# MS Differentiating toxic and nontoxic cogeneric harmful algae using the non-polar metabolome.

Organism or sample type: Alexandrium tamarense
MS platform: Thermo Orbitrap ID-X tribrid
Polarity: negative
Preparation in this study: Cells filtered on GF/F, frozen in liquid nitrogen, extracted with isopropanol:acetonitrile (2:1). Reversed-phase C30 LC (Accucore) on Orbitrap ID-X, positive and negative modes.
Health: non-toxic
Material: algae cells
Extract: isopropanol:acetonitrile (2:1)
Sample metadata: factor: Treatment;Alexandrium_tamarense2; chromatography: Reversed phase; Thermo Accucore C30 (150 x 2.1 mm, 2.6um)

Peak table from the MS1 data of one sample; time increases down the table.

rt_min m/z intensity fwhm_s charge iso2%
3.77 875.562 1.5e5 2 - -
3.77 722.639 1.4e5 11 - -
3.78 453.432 6.0e5 3 1 -
3.78 705.604 3.3e5 10 - -
3.78 733.635 3.2e5 10 - -
3.78 637.577 3.1e5 9 1 -
3.78 679.624 2.8e5 12 - -
3.78 1043.561 2.5e5 4 1 -
3.78 634.505 1.9e5 3 - -
3.78 705.640 1.6e5 11 1 -
3.78 941.600 1.6e5 3 - -
3.78 791.677 1.6e5 11 - -
3.78 857.652 1.5e5 6 - -
3.78 625.468 1.5e5 3 - -
3.80 912.582 7.1e5 10 1 -
3.80 1455.055 4.6e5 3 1 53
3.81 1897.246 1.8e5 4 1 84
3.82 834.567 6.7e5 6 1 32
3.82 784.563 2.1e5 4 - -
3.82 784.574 2.2e5 7 1 31
3.82 784.554 1.8e5 5 - -
3.84 802.561 2.4e5 7 - -
3.85 669.496 5.3e5 7 - -
3.85 1519.088 2.5e5 3 1 42
3.85 851.624 1.4e5 6 - -
3.86 1544.160 2.3e5 3 1 53
3.86 785.567 1.6e5 4 1 -
3.86 173.435 1.5e5 3 - -
3.87 1607.172 7.8e5 7 1 53
3.89 746.506 4.9e5 8 - -
3.89 846.529 3.4e5 4 1 -
3.89 597.452 2.6e5 7 1 -
3.89 985.504 1.8e5 3 - -
3.89 623.466 1.5e5 6 - -
3.90 521.495 3.1e5 5 1 -
3.90 523.474 3.0e5 4 1 -
3.90 743.532 2.4e5 4 - -
3.90 899.605 2.3e5 4 1 -
3.90 609.546 2.3e5 18 1 -
3.90 746.543 2.2e5 10 1 -
